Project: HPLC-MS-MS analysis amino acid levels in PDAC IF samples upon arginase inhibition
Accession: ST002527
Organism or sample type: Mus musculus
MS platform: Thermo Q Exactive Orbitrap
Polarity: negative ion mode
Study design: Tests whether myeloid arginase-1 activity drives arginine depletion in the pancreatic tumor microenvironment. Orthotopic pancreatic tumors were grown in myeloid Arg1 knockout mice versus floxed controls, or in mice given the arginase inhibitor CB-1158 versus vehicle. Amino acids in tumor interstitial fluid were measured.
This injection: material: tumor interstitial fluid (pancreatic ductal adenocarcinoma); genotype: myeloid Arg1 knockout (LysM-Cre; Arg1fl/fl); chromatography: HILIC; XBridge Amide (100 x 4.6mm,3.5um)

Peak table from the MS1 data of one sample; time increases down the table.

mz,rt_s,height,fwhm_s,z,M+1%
228.0643,652,3.8e4,56,-,-
89.0525,652,3.0e4,15,-,-
60.0155,652,1.9e4,102,-,-
254.9601,652,1.4e4,57,-,-
146.0459,654,3.7e5,8,-,-
175.0249,654,3.4e5,8,1,8
171.0276,654,2.9e5,6,-,-
145.0618,654,2.6e5,8,-,-
217.0297,654,2.3e5,8,-,-
141.0115,654,1.8e5,24,-,-
85.0299,654,1.8e5,59,-,-
132.0303,654,1.5e5,12,-,-
145.0143,654,1.4e5,69,-,-
140.6682,654,8.5e4,12,-,-
141.0628,654,7.3e4,8,-,-
206.0104,654,6.9e4,5,-,-
123.0615,654,6.5e4,18,-,-
305.0231,654,6.3e4,6,-,-
320.9974,654,6.2e4,6,-,-
316.1170,654,5.8e4,6,-,-
127.0513,654,5.5e4,8,-,-
194.9466,654,5.4e4,86,-,-
156.9842,654,4.3e4,49,-,-
141.0360,654,4.2e4,9,-,-
217.0482,654,4.0e4,6,-,-
238.0932,654,4.0e4,6,-,-
115.0208,654,3.7e4,8,-,-
131.0462,654,3.6e4,14,-,-
136.0992,654,3.4e4,9,-,-
140.9610,654,3.0e4,8,-,-
174.0410,654,2.7e4,11,-,-
88.0389,654,2.6e4,12,-,-
108.0424,654,2.4e4,44,-,-
132.0125,654,2.4e4,17,-,-
209.9893,654,2.1e4,48,-,-
253.0928,654,2.0e4,56,-,-
150.0021,654,1.7e4,29,-,-
157.0441,654,1.6e4,103,-,-
100.0403,654,1.5e4,21,-,-
285.2707,654,1.3e4,45,-,-
98.9668,655,4.1e5,129,-,-
130.0510,655,1.3e5,87,-,-
141.0123,655,1.2e5,14,-,-
94.9251,655,9.0e4,37,-,-
141.3684,655,8.7e4,12,-,-
136.8630,655,2.7e4,55,-,-
220.0325,655,2.7e4,56,-,-
156.9253,655,1.8e4,15,-,-
116.0071,655,1.8e4,62,-,-
60.1146,657,1.6e4,8,-,-
133.9917,657,1.4e4,18,-,-
88.8497,658,1.0e5,12,-,-
130.0917,658,1.9e4,18,-,-
311.9748,658,1.3e4,14,-,-
133.0093,660,3.9e4,20,-,-
130.0824,660,1.9e4,9,-,-
60.0198,661,3.1e4,18,-,-
132.9545,661,2.8e4,26,-,-
119.0315,661,1.6e4,14,-,-
226.9964,663,4.8e5,94,-,-
228.9934,663,1.4e5,76,-,-
198.9086,663,6.7e4,14,-,-
155.0085,663,1.5e4,15,-,-
165.0670,663,1.5e4,29,-,-
270.9349,664,1.4e4,61,-,-
89.0276,667,1.6e5,12,-,-
135.0300,667,8.0e4,21,-,-
89.0372,667,2.7e4,23,-,-
199.0378,667,1.5e4,11,-,-
225.9937,667,1.3e4,20,-,-
124.9880,667,1.3e4,23,-,-
151.0262,669,3.3e5,21,1,4
316.1169,669,3.8e4,9,-,-
140.8417,669,1.7e4,55,-,-
140.8403,669,1.5e4,17,-,-
162.0490,669,1.3e4,35,-,-
89.0153,671,4.1e4,14,-,-
202.9875,671,1.8e4,108,-,-
78.9593,674,1.7e5,8,-,-
89.0221,674,1.7e5,18,-,-
141.0116,674,8.4e4,31,-,-
133.0095,674,2.8e4,53,-,-
127.9988,675,1.8e4,14,-,-
323.0287,675,1.6e4,9,-,-
141.0114,677,8.0e4,15,-,-
142.9986,678,1.6e5,26,-,-
99.9714,678,4.8e4,53,-,-
89.0338,678,3.6e4,25,-,-
133.0091,678,3.4e4,29,-,-
100.9687,678,3.2e4,35,-,-
125.9001,680,3.5e4,34,-,-
398.0319,680,1.9e4,67,-,-
312.8980,680,1.4e4,17,-,-
178.9450,681,1.3e5,27,-,-
174.9471,681,3.7e4,85,-,-
298.9327,681,2.1e4,21,-,-
180.9412,681,1.8e4,23,-,-
132.9542,681,1.7e4,6,-,-
177.9489,681,1.7e4,52,-,-
240.9076,681,1.5e4,20,-,-
88.0123,681,1.4e4,23,-,-
80.9171,681,1.3e4,20,-,-
78.9593,683,1.7e5,38,-,-
176.9493,683,1.6e5,32,-,-
141.0117,683,6.8e4,62,-,-
238.9116,683,4.9e4,20,-,-
236.9159,683,4.7e4,15,-,-
200.9857,683,2.2e4,26,-,-
332.9511,683,1.4e4,18,-,-
158.9931,684,1.7e5,35,-,-
214.9221,684,2.9e4,26,-,-
254.9737,684,2.2e4,27,-,-
121.0129,684,2.2e4,35,-,-
292.8993,684,1.9e4,24,-,-
260.9524,684,1.7e4,23,-,-
179.9447,684,1.5e4,21,-,-
150.0562,684,1.3e4,20,-,-
136.8917,686,6.8e4,73,-,-
296.9373,686,2.5e4,26,-,-
60.0198,687,2.9e4,18,-,-
258.9567,687,1.4e4,17,-,-
178.8401,689,2.4e4,59,-,-
140.9861,689,2.0e4,11,-,-
167.0211,689,2.0e4,27,-,-
290.9036,689,1.6e4,15,-,-
176.9361,689,1.5e4,15,-,-
89.0019,690,8.2e4,34,-,-
122.0329,692,4.2e4,92,-,-
136.1012,692,1.8e4,60,-,-
130.0923,692,1.7e4,20,-,-
138.0563,692,1.5e4,96,-,-
194.9557,692,1.3e4,18,-,-
215.0148,692,1.3e4,29,-,-
254.0153,694,3.4e4,76,-,-
201.1357,694,2.8e4,28,-,-
135.8947,694,2.8e4,69,-,-
121.9997,694,1.7e4,41,-,-
105.9603,694,1.5e4,40,-,-
130.0827,694,1.4e4,29,-,-
88.9360,695,3.8e4,12,-,-
238.8917,695,3.2e4,12,-,-
60.0198,695,2.8e4,11,-,-
121.0139,695,2.2e4,71,-,-
141.1926,695,2.0e4,26,-,-
127.9987,695,1.6e4,29,-,-
253.0929,695,1.3e4,105,-,-
137.0245,698,3.3e4,59,-,-
171.8744,700,1.6e4,30,-,-
89.0338,701,4.3e4,14,-,-
138.0852,701,2.3e4,35,-,-
198.9755,703,1.9e4,67,-,-
186.1136,703,1.7e4,69,-,-
89.4173,703,1.6e4,21,-,-
130.0596,703,1.6e4,26,-,-
89.0478,704,7.9e4,34,-,-
141.0629,704,2.8e4,64,-,-
318.0737,704,2.2e4,24,-,-
155.0083,704,1.6e4,18,-,-
138.0875,706,9.1e4,11,-,-
138.1364,706,4.2e4,26,-,-
294.0293,706,1.6e4,12,-,-
165.0670,706,1.4e4,109,-,-
236.0704,707,2.3e5,27,-,-
234.0813,707,7.7e4,27,-,-
122.0248,707,4.7e4,82,-,-
223.0710,707,3.6e4,21,-,-
276.1283,707,2.5e4,29,-,-
321.1598,707,2.3e4,23,-,-
119.0308,707,2.1e4,48,-,-
418.0181,707,1.5e4,38,-,-
151.0514,707,1.4e4,73,-,-
87.0090,709,3.5e5,97,-,-
137.0965,709,1.5e5,32,-,-
138.0892,709,1.1e5,11,-,-
92.0346,709,9.8e4,144,-,-
135.0300,709,6.5e4,33,-,-
196.0519,709,6.4e4,24,-,-
138.1383,709,4.3e4,32,-,-
296.0826,709,4.0e4,23,-,-
138.1049,709,2.0e4,27,-,-
139.0995,709,1.7e4,12,-,-
174.0409,709,1.7e4,62,-,-
315.1502,709,1.6e4,14,-,-
127.9989,709,1.5e4,20,-,-
220.0965,710,2.2e5,32,-,-
142.9987,710,9.0e4,39,-,-
125.9003,710,4.6e4,41,-,-
312.0588,710,4.1e4,24,-,-
138.2637,710,3.1e4,17,-,-
140.9862,710,1.9e4,20,-,-
136.1006,710,1.9e4,14,-,-
162.0490,710,1.4e4,14,-,-
138.0827,710,1.4e4,27,-,-
320.0477,710,1.3e4,40,-,-
138.1007,712,4.2e4,33,-,-
88.9361,712,4.2e4,17,-,-
238.0685,712,1.9e4,27,-,-
214.0231,712,1.8e4,20,-,-
75.0282,712,1.5e4,102,-,-
117.0386,712,1.4e4,36,-,-
